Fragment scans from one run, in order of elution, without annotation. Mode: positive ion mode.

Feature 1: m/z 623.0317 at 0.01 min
269.9374(46)
287.9479(44)
289.9438(69)
329.9590(42)
331.9538(112)
333.9488(41)
351.9597(85)
353.9558(51)
393.9708(241)
395.9653(40)
413.9766(155)
415.9729(139)
455.9875(205)
457.9824(63)
475.9933(242)
477.9891(388)
478.9883(40)
540.0063(995)
541.0093(107)
558.0170(340)
559.0194(45)
623.0317(999)

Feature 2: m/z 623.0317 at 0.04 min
289.9431(63)
331.9541(106)
333.9504(38)
351.9597(86)
353.9543(42)
393.9697(210)
413.9766(134)
415.9725(137)
455.9875(193)
457.9825(61)
475.9932(213)
477.9892(379)
478.9880(48)
540.0055(983)
541.0093(109)
558.0168(336)
559.0206(38)
623.0318(999)

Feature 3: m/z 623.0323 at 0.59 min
287.9477(37)
289.9437(61)
291.9382(36)
331.9537(105)
351.9592(73)
353.9549(47)
393.9705(183)
395.9669(39)
413.9761(126)
415.9724(128)
455.9878(169)
457.9835(51)
475.9942(207)
477.9893(352)
478.9899(44)
540.0060(918)
541.0096(109)
558.0166(322)
559.0191(39)
623.0320(999)

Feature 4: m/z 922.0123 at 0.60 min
282.0095(49)
457.9955(56)
922.0110(999)

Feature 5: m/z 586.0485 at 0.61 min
123.9956(58)
166.9773(55)
167.0237(52)
191.9600(57)
268.9258(49)
287.9506(55)
331.9526(57)
332.9780(63)
352.0306(52)
393.9548(54)
413.9706(110)
455.9907(83)
475.9987(173)
502.8590(55)
558.0155(999)
559.0161(58)
586.0449(276)

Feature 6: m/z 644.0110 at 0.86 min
177.0605(271)
191.0761(999)
192.0790(49)
193.0338(37)
200.0406(88)
207.0497(111)
219.0842(51)
226.9509(114)
242.9269(28)
259.0668(37)
262.1117(28)
313.0342(80)
327.0542(167)
342.1090(24)
345.1476(75)
346.1477(26)
359.1669(106)
360.1644(33)
413.1397(50)
427.1442(36)
513.2335(25)
644.0124(146)

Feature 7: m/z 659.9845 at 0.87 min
106.9525(33)
158.9646(54)
174.9376(34)
177.0599(326)
191.0765(999)
192.0789(49)
193.0333(49)
200.0421(69)
207.0493(173)
219.0812(111)
226.9515(191)
242.9250(107)
259.0641(56)
313.0348(129)
327.0507(197)
329.0076(29)
345.1467(125)
359.1607(88)
413.1353(40)
427.1508(66)
513.2375(40)
527.2480(31)

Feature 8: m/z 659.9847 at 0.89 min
122.9248(50)
158.9642(121)
177.0622(342)
191.0764(999)
192.0780(56)
193.0356(48)
200.0394(125)
207.0504(234)
219.0839(145)
226.9514(440)
242.9268(210)
259.0627(79)
313.0359(141)
327.0497(291)
345.1466(54)
359.1631(110)
362.9240(94)
378.8977(42)
413.1336(41)
427.1491(45)
430.9131(39)
463.0232(49)

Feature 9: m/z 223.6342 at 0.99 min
102.0562(100)
110.0718(99)
111.0922(47)
112.0784(75)
129.1016(999)
130.1058(45)
155.0820(45)
159.0766(166)
166.0544(41)
168.0988(67)
175.1129(41)
177.1022(53)
194.1302(46)
195.1133(127)
196.1107(44)
197.1256(39)
198.1237(35)
200.1042(40)
201.0848(263)
205.0962(97)
213.1235(135)
219.0979(34)

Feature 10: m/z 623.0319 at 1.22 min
289.9428(62)
329.9565(38)
331.9530(91)
351.9602(76)
353.9547(48)
393.9705(199)
413.9770(120)
415.9717(134)
455.9867(169)
457.9843(38)
475.9937(199)
477.9891(365)
478.9890(44)
540.0056(904)
541.0083(118)
558.0160(319)
559.0187(42)
623.0308(999)

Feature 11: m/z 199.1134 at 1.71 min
95.0615(55)
98.0972(23)
110.0709(999)
111.0686(58)
117.9375(38)
118.9401(34)
120.0523(54)
120.0847(34)
132.9577(40)
135.9437(36)
136.0838(27)
137.0695(25)
138.0696(42)
153.1006(27)
153.9546(129)
154.1550(32)
156.0705(27)
166.0616(78)
176.9771(38)
178.1311(58)
181.1096(46)
190.1328(31)

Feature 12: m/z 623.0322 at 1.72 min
269.9369(37)
289.9437(68)
331.9539(103)
351.9588(69)
353.9553(38)
373.9639(40)
393.9715(211)
395.9659(40)
413.9765(133)
415.9719(129)
455.9877(173)
457.9854(55)
475.9933(197)
477.9901(378)
478.9868(46)
540.0054(990)
541.0090(113)
558.0156(347)
623.0312(999)

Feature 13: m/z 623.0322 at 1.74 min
269.9360(41)
287.9470(47)
289.9431(69)
290.9276(50)
329.9581(48)
331.9529(128)
351.9600(92)
353.9561(45)
373.9652(47)
393.9706(225)
413.9763(154)
415.9724(136)
455.9868(209)
457.9849(61)
475.9936(219)
477.9892(386)
478.9852(48)
540.0056(999)
541.0090(127)
558.0165(358)
559.0172(41)
623.0317(967)

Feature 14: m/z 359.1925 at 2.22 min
102.0531(60)
110.0718(61)
129.1009(69)
130.0803(46)
141.1006(165)
143.1142(75)
144.1195(46)
166.0850(49)
168.0821(44)
169.0965(45)
172.0718(44)
182.0723(44)
185.0899(45)
189.0866(999)
190.0905(101)
211.1093(75)
213.0788(52)
214.1285(50)
215.1363(55)
231.0961(85)
234.1009(43)
255.9781(48)

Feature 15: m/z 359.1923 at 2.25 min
102.0572(43)
129.0990(78)
139.0871(32)
141.1004(70)
143.1165(169)
147.0752(96)
155.0770(48)
156.9820(31)
171.0739(39)
171.1110(35)
181.0634(34)
187.1077(52)
189.0859(999)
190.0912(126)
201.1243(41)
211.1118(36)
212.0992(42)
215.1387(54)
231.1150(32)
239.9876(34)
249.0944(36)
257.9951(59)

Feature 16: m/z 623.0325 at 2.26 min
269.9386(41)
287.9468(42)
289.9434(74)
290.9266(46)
331.9536(116)
333.9496(40)
351.9601(91)
353.9551(48)
393.9701(223)
395.9663(46)
413.9763(141)
415.9714(150)
455.9871(193)
457.9876(46)
475.9940(222)
477.9895(385)
478.9900(41)
540.0054(982)
541.0086(112)
558.0162(356)
559.0195(45)
623.0316(999)

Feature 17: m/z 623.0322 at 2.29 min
269.9362(37)
289.9423(53)
290.9283(38)
329.9587(37)
331.9542(104)
351.9597(77)
353.9559(43)
373.9640(43)
393.9717(172)
413.9766(131)
415.9737(108)
455.9872(162)
457.9850(55)
475.9940(196)
477.9891(333)
478.9857(48)
540.0061(911)
541.0087(108)
558.0168(317)
623.0317(999)

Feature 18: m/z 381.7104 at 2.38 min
119.0473(56)
129.1045(231)
136.0745(999)
138.0523(62)
147.0421(102)
147.0745(49)
156.0781(62)
181.0962(165)
204.1212(50)
212.1040(57)
215.1386(338)
216.1395(86)
239.1130(68)
239.1540(54)
240.1343(218)
246.1531(51)
254.1509(46)
292.1298(95)
297.1440(122)
327.1550(74)
343.2410(50)
368.1993(47)

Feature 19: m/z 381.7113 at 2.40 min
119.0471(120)
129.1019(457)
136.0743(999)
137.0807(134)
138.0571(57)
147.0455(224)
181.0957(206)
211.1175(99)
215.1390(475)
222.1278(92)
231.1284(56)
239.1119(123)
239.1511(242)
240.1347(231)
244.1646(54)
249.1223(47)
257.1579(58)
292.1315(92)
297.1436(151)
343.2315(68)
351.1654(60)
367.2097(78)

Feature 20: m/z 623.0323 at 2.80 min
269.9369(45)
289.9429(63)
290.9272(44)
329.9584(40)
331.9523(118)
333.9489(40)
351.9597(89)
353.9565(38)
373.9637(38)
393.9709(193)
411.9826(37)
413.9768(151)
415.9722(138)
455.9871(190)
457.9855(70)
475.9932(217)
477.9890(361)
478.9866(43)
540.0056(999)
541.0084(111)
558.0164(339)
623.0316(942)

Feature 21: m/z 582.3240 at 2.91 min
129.1007(999)
130.1060(85)
155.0785(44)
157.0969(47)
187.1093(94)
195.0893(44)
213.0876(47)
215.1380(914)
216.1395(132)
222.1320(41)
240.0951(144)
240.1331(271)
241.1378(41)
244.1645(43)
254.1516(62)
343.2348(130)
351.1609(71)
352.1696(47)
368.1918(93)
465.2446(107)
558.0187(112)
582.3266(600)

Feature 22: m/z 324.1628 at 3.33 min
110.0702(57)
129.1031(32)
136.0755(25)
157.1052(22)
183.1214(43)
183.1496(117)
195.0751(45)
199.0713(32)
200.1490(81)
201.0840(25)
210.0879(65)
212.1034(45)
213.0851(98)
227.1140(32)
229.1535(120)
231.1254(31)
254.1217(35)
255.1077(48)
271.1520(55)
272.1353(999)
273.1378(131)
289.1619(26)

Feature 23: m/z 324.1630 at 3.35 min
112.0861(41)
157.1078(28)
174.1332(21)
178.0918(38)
183.1247(35)
183.1485(62)
195.0741(21)
200.1505(100)
210.0892(44)
213.0865(80)
227.1119(22)
229.1534(73)
244.1385(20)
254.1279(22)
255.1112(63)
269.1597(23)
271.1510(51)
272.1349(999)
273.1389(145)

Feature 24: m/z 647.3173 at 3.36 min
213.0893(31)
227.1135(56)
229.1521(153)
244.1382(132)
245.1496(33)
255.1101(115)
272.1364(152)
327.1790(36)
328.1478(34)
329.1911(42)
355.1746(31)
453.2046(36)
470.2336(60)
556.2996(80)
566.2924(218)
567.2906(49)
583.3192(999)
584.3214(225)
585.3226(41)
630.2981(37)
632.2929(33)
647.3193(679)

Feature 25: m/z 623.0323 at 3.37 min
269.9352(44)
287.9460(41)
289.9427(60)
290.9274(52)
329.9575(42)
331.9543(123)
351.9602(81)
373.9649(42)
393.9699(242)
395.9658(47)
413.9760(172)
415.9731(145)
455.9876(208)
457.9847(64)
475.9938(249)
477.9889(426)
478.9865(46)
540.0052(985)
541.0054(111)
558.0167(375)
559.0151(39)
623.0312(999)

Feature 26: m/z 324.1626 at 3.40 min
112.0859(35)
169.0848(25)
174.1337(21)
178.0898(55)
183.1216(42)
183.1489(69)
195.0776(24)
200.1495(85)
210.0898(56)
212.1037(25)
213.0860(74)
227.1130(36)
229.1540(93)
230.1559(21)
244.1400(28)
254.1226(31)
255.1086(60)
269.1610(40)
271.1500(57)
272.1349(999)
273.1378(144)
292.1610(23)

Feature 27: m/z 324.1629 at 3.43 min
112.0867(32)
157.1076(20)
178.0898(42)
183.1241(37)
183.1489(71)
195.0759(21)
200.1502(91)
210.0895(40)
213.0864(81)
227.1110(32)
229.1544(75)
244.1398(25)
245.1479(21)
254.1233(22)
255.1084(53)
269.1615(30)
271.1507(47)
272.1353(999)
273.1374(110)
292.1624(29)

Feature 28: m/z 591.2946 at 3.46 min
110.0708(203)
148.0592(53)
157.0973(113)
185.0915(297)
223.1545(427)
224.1580(60)
226.1187(56)
235.0927(253)
240.1342(56)
251.1507(292)
314.1324(81)
332.1454(999)
333.1483(154)
361.1985(120)
379.2084(107)
411.7279(51)
424.7167(94)
507.3046(51)
517.7677(56)
582.2859(52)
583.2760(50)
591.2939(282)

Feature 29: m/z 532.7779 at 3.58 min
127.0856(999)
129.1024(250)
155.0815(723)
171.0764(199)
203.1042(124)
242.1145(270)
244.0908(207)
244.1305(158)
244.1618(107)
255.1442(138)
261.1188(190)
268.1320(116)
272.1690(96)
299.1349(132)
325.1508(118)
368.1920(121)
370.2126(94)
396.1882(197)
495.2551(153)
496.2544(169)
513.2756(166)
530.2999(95)

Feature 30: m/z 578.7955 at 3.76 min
129.1031(78)
148.0598(55)
187.1075(148)
197.1272(76)
215.1035(65)
215.1373(76)
217.1180(999)
218.1222(118)
226.1172(86)
244.1291(58)
247.1287(72)
311.1709(63)
312.1565(143)
314.1696(78)
330.1664(199)
331.1643(86)
354.1773(61)
401.2421(95)
429.2267(78)
469.2036(55)
576.2875(88)
578.7943(69)

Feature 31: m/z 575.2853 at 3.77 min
110.0712(281)
187.1070(407)
199.1070(232)
215.1013(297)
215.1378(230)
217.1234(926)
226.1176(400)
244.1291(268)
245.1274(666)
247.1274(231)
311.1719(591)
312.1580(436)
314.1708(301)
330.1655(703)
330.1992(365)
331.1617(729)
339.1666(285)
396.1881(267)
401.2354(348)
428.2137(999)
429.2224(318)
575.2849(690)

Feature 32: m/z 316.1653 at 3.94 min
104.0520(27)
112.0866(39)
157.1070(27)
183.1235(68)
195.0746(30)
200.1495(108)
213.0865(111)
227.1130(54)
229.1538(89)
255.1090(87)
272.1346(999)
273.1376(133)
274.1385(21)
314.1586(21)

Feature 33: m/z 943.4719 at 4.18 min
186.1243(66)
214.1175(65)
244.1290(78)
284.1233(521)
285.1259(100)
369.2144(240)
370.2144(49)
397.2080(629)
398.2118(109)
468.2790(100)
472.2377(50)
496.2783(348)
497.2380(104)
497.2784(116)
610.3221(172)
625.3198(237)
709.3861(125)
730.3613(999)
731.3642(372)
732.3635(60)
838.4281(84)
943.4724(276)

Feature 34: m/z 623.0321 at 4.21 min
244.1291(53)
287.9461(38)
289.9431(50)
331.9552(112)
341.1836(45)
351.9604(78)
373.9647(38)
393.9695(220)
395.9673(47)
413.9771(125)
415.9716(125)
455.9881(184)
457.9837(49)
475.9935(206)
477.9886(330)
540.0059(965)
541.0110(124)
558.0168(314)
559.0208(40)
623.0319(999)

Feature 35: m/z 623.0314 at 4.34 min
244.1284(72)
289.9435(66)
290.9264(40)
291.9397(39)
331.9543(86)
341.1819(56)
351.9596(70)
353.9543(44)
393.9699(179)
395.9662(49)
413.9765(130)
415.9728(140)
455.9877(169)
457.9845(64)
475.9935(184)
477.9906(364)
540.0060(946)
541.0095(120)
558.0161(313)
623.0313(999)

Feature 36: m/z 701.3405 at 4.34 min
120.0806(82)
195.1137(122)
212.1385(162)
216.0964(71)
226.1186(158)
229.1553(150)
230.1132(282)
244.1284(182)
261.1228(74)
314.1365(122)
323.1715(243)
331.1594(413)
341.1817(161)
388.1720(72)
395.2296(111)
411.1903(89)
428.2129(999)
429.2162(181)
493.2376(86)
542.2629(149)
661.3404(69)
689.3353(110)

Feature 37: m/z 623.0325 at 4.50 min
287.9480(45)
289.9438(55)
311.9463(40)
331.9541(100)
333.9506(40)
351.9602(87)
353.9544(46)
393.9700(209)
413.9756(145)
415.9721(121)
455.9884(187)
457.9822(75)
475.9917(201)
477.9887(348)
478.9870(41)
540.0054(988)
541.0093(123)
558.0162(320)
623.0312(999)

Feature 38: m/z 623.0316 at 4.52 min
289.9436(58)
291.9373(36)
331.9535(93)
351.9607(66)
353.9553(40)
393.9702(171)
395.9668(36)
413.9768(135)
415.9717(129)
455.9877(177)
457.9843(51)
475.9935(197)
477.9900(359)
478.9890(43)
540.0060(928)
541.0092(112)
558.0167(317)
623.0317(999)

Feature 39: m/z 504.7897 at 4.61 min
133.0602(38)
136.0749(149)
169.1331(47)
183.1480(41)
197.1278(85)
198.1253(35)
213.0868(137)
215.1384(91)
217.1174(27)
226.1188(181)
229.1539(999)
230.1131(688)
230.1573(120)
231.1156(65)
243.1347(36)
249.1592(120)
292.1289(28)
325.1862(77)
339.2024(110)
438.2689(51)
468.2453(158)
469.2465(36)

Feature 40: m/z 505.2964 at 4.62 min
133.0602(25)
136.0748(119)
169.1328(35)
183.1480(34)
197.1278(43)
198.1241(34)
213.0863(104)
214.1537(23)
217.1194(20)
226.1183(159)
229.1542(999)
230.1133(529)
230.1576(122)
231.1150(55)
243.1353(30)
249.1596(128)
325.1867(66)
339.2026(94)
371.1909(21)
438.2700(45)
468.2440(127)
469.2486(27)

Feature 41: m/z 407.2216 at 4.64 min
120.0811(132)
136.0765(325)
159.0749(309)
183.1491(992)
184.1513(122)
187.0701(335)
197.1269(100)
199.1076(177)
211.1444(413)
212.1479(125)
215.1382(103)
217.1175(999)
240.1419(148)
241.1165(101)
244.1270(112)
249.1623(140)
268.1680(121)
286.1394(152)
294.1794(201)
312.1935(253)
318.1643(145)
383.1893(115)

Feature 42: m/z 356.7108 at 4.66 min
133.0568(85)
141.1013(245)
153.1028(236)
180.0771(111)
181.0978(223)
183.1234(242)
183.1486(153)
197.1023(93)
197.1259(170)
199.1802(875)
212.1516(76)
217.1336(286)
223.1206(215)
227.1737(218)
229.1540(776)
230.1624(73)
240.1446(999)
241.1461(107)
245.1865(163)
292.1784(95)
300.1726(112)
337.1982(199)

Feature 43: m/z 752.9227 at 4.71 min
215.1385(954)
216.1425(106)
226.1175(131)
261.1231(182)
263.1387(368)
316.1856(137)
326.1713(216)
340.1616(225)
344.1817(133)
360.1915(128)
392.1821(101)
453.2441(300)
461.2376(114)
489.2329(687)
490.2380(201)
588.3010(141)
635.3503(174)
636.3420(141)
638.3497(206)
653.3608(499)
654.3642(184)
751.3649(999)

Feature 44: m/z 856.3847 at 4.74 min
199.1078(42)
217.1328(120)
227.1029(174)
229.1174(26)
244.1284(33)
245.1270(136)
247.1280(34)
268.1648(83)
326.1723(27)
344.1813(999)
345.1848(174)
346.1850(28)
387.2386(57)
415.2332(67)
471.2238(56)
491.2500(65)
588.3026(535)
589.3043(187)
590.3063(31)
659.3423(34)
758.4098(208)
759.4125(78)

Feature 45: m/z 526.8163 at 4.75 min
127.0849(39)
147.0753(25)
155.0803(119)
169.1324(22)
183.1487(37)
186.1239(28)
217.1330(21)
229.1540(999)
230.1568(63)
244.1286(133)
245.1293(30)
284.1339(35)
302.1475(40)
376.2204(41)
410.2513(26)
441.7640(35)
523.3325(25)

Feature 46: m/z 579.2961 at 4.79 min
141.1015(45)
155.0813(48)
167.0832(69)
169.0979(55)
183.1494(71)
185.1642(47)
189.1225(70)
207.1141(35)
211.1441(32)
212.1027(165)
227.1004(33)
229.1543(999)
230.1128(45)
230.1575(114)
235.1041(36)
256.1302(50)
309.1429(68)
325.1892(32)
419.1959(35)
440.2523(35)
516.2078(49)
534.2214(61)

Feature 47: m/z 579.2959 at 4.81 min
120.0782(44)
141.1020(54)
155.0802(52)
167.0771(68)
183.1492(81)
185.0935(43)
185.1647(64)
189.1227(73)
212.1023(153)
215.1393(47)
217.1172(38)
227.1045(46)
229.1537(999)
230.1167(51)
230.1578(167)
238.1219(39)
244.1278(63)
256.1265(39)
309.1438(88)
440.2483(39)
495.2891(38)
534.2206(83)

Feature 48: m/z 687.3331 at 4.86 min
167.0811(46)
183.1488(34)
184.1085(27)
189.0864(31)
212.1026(177)
217.0817(184)
229.1543(999)
230.1573(127)
288.1194(85)
309.1452(54)
314.1489(24)
343.1967(54)
423.2235(32)
440.2498(241)
441.2528(66)
516.2083(32)
534.2189(131)
535.2214(35)
601.2621(28)
605.2573(26)
619.2745(32)
647.3033(65)

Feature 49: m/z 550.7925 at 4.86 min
133.0604(39)
136.0753(141)
155.0814(96)
183.1488(137)
213.0868(134)
217.1334(115)
230.1134(999)
231.1167(104)
235.1437(164)
236.1468(24)
240.1701(37)
245.1286(99)
252.1341(103)
263.1390(98)
337.2232(327)
338.2264(71)
360.1915(31)
365.2177(245)
366.2205(40)
399.2025(70)
484.2923(21)
512.2863(23)

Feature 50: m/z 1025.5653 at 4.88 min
245.1140(56)
342.1810(95)
355.1613(36)
356.1477(29)
373.1713(52)
455.2639(122)
456.2687(34)
472.2914(32)
486.2674(42)
555.3304(39)
583.3235(364)
584.3262(130)
653.4025(79)
654.4031(38)
682.3915(71)
781.4592(399)
782.4602(191)
783.4645(46)
827.4279(999)
828.4313(486)
829.4347(135)
1025.5626(426)

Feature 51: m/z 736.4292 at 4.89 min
116.0710(30)
200.1391(48)
213.1228(999)
214.1263(124)
228.1340(31)
229.1548(130)
230.1586(21)
312.1907(37)
440.2496(38)
638.3497(44)

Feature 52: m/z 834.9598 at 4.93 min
136.0755(195)
169.1295(78)
181.0964(270)
197.1283(118)
203.1036(78)
213.1234(79)
229.1541(999)
230.1113(194)
230.1568(89)
244.1273(139)
292.1289(753)
293.1350(130)
310.2132(94)
421.1713(556)
422.1776(184)
617.2938(65)
618.2909(62)
686.3949(87)
730.3686(126)
731.3763(61)
787.4037(70)
834.9564(235)

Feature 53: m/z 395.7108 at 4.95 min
116.0718(109)
120.0784(330)
121.0826(129)
127.0855(142)
136.0753(999)
155.0819(573)
217.1325(766)
218.1371(103)
229.1530(755)
230.1564(166)
233.1279(671)
234.1341(114)
245.1275(890)
246.1315(153)
261.1226(930)
262.1229(111)
290.1476(119)
302.1459(194)
318.1455(232)
371.2016(107)
383.2313(113)
387.2015(107)

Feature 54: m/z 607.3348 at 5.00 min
133.0605(37)
136.0753(82)
155.0822(46)
183.1484(81)
185.1647(97)
213.0866(104)
213.1595(120)
217.1322(62)
230.1131(999)
231.1165(108)
245.1271(63)
252.1333(60)
261.1221(29)
337.2235(214)
338.2260(49)
365.2180(164)
366.2195(40)
376.2206(34)
399.2032(55)
408.1911(32)
581.3423(36)
594.3256(51)

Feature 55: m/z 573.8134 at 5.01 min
126.0531(77)
171.1492(873)
172.1517(87)
199.1070(162)
199.1431(437)
217.1332(150)
227.1016(262)
229.1151(75)
245.1278(140)
326.1727(91)
342.1823(137)
344.1815(409)
345.1816(93)
425.2097(102)
426.2174(411)
426.7185(160)
455.2650(193)
472.2895(85)
474.7439(999)
475.2445(615)
475.7454(201)
486.2735(108)

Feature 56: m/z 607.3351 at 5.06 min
136.0750(102)
155.0814(57)
183.1481(115)
185.1655(76)
211.1419(42)
213.0880(107)
213.1594(156)
217.1328(82)
229.1541(125)
230.1130(999)
231.1173(91)
245.1291(63)
252.1347(54)
261.1245(39)
268.1646(48)
269.1584(39)
337.2227(217)
338.2255(33)
365.2171(134)
399.2008(50)
408.1897(36)
594.3208(81)

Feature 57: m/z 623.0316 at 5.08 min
269.9362(48)
289.9434(67)
290.9271(39)
329.9554(52)
331.9542(121)
351.9578(75)
353.9542(58)
393.9703(220)
413.9774(148)
415.9728(162)
455.9864(211)
457.9820(68)
475.9929(212)
477.9894(408)
478.9866(44)
540.0057(957)
541.0066(118)
558.0157(342)
623.0314(999)

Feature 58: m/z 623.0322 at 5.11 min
269.9342(36)
289.9428(50)
290.9275(38)
331.9535(100)
351.9595(71)
373.9633(42)
393.9696(193)
395.9671(36)
413.9763(131)
415.9715(118)
455.9868(153)
457.9855(52)
475.9925(196)
477.9902(348)
478.9861(41)
540.0054(917)
541.0057(115)
558.0153(321)
559.0194(46)
623.0308(999)

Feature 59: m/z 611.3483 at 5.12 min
148.0581(44)
169.1324(76)
195.1131(36)
197.1282(138)
229.1532(84)
230.1137(48)
242.1487(34)
245.1127(999)
246.1162(128)
296.1956(176)
297.2013(38)
342.1801(108)
355.1607(37)
356.1528(33)
367.2713(36)
395.2668(78)
427.2701(35)
455.2632(104)
472.2933(53)
492.3180(55)
583.3199(118)
584.3239(48)

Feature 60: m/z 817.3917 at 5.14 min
129.1016(99)
148.0600(86)
228.1710(138)
229.1529(85)
244.1284(288)
259.0928(215)
277.1040(100)
353.1468(68)
468.2438(69)
482.1876(100)
532.1949(84)
580.1618(120)
581.3272(109)
629.2401(539)
630.2438(195)
680.3986(161)
681.3887(83)
727.2167(999)
728.2210(291)
808.4851(162)
809.4969(82)
817.3915(176)

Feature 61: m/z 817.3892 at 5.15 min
129.1019(127)
215.1371(86)
226.1192(161)
228.1688(134)
229.1532(117)
230.1137(98)
244.1303(269)
259.0917(175)
277.1010(83)
332.1469(85)
482.1835(154)
580.1611(141)
581.3297(87)
629.2418(737)
630.2438(184)
680.3971(116)
695.4024(80)
727.2171(999)
728.2205(264)
729.2209(102)
808.4865(155)
817.3939(136)

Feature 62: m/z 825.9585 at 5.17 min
197.1295(61)
199.1079(67)
227.1032(191)
229.1181(73)
229.1548(84)
230.1140(146)
247.1283(65)
296.1971(83)
331.1625(108)
344.1813(999)
345.1843(175)
395.2651(89)
440.2503(102)
472.2397(55)
496.3134(77)
583.3228(293)
584.3212(74)
626.3488(168)
707.4099(195)
708.4099(111)
725.4160(517)
726.4187(244)

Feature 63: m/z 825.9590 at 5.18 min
199.1073(76)
227.1017(251)
229.1159(57)
229.1519(90)
230.1119(156)
296.1998(101)
331.1605(134)
344.1808(999)
345.1850(175)
395.2650(102)
440.2523(73)
455.2631(64)
472.2391(56)
496.3133(89)
583.3236(341)
584.3278(100)
608.3417(56)
626.3507(142)
707.4070(232)
708.4054(92)
725.4199(456)
726.4210(197)

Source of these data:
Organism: Cutibacterium acnes
Mass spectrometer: maXis
Time: day 8
Strain: KPA171202
Extract: methanol-water (4:1)
Material: culture supernatant
Treatment: monoculture
Medium: BHI broth, anaerobic
Project: C.acnes and S.aureus BHI coculture
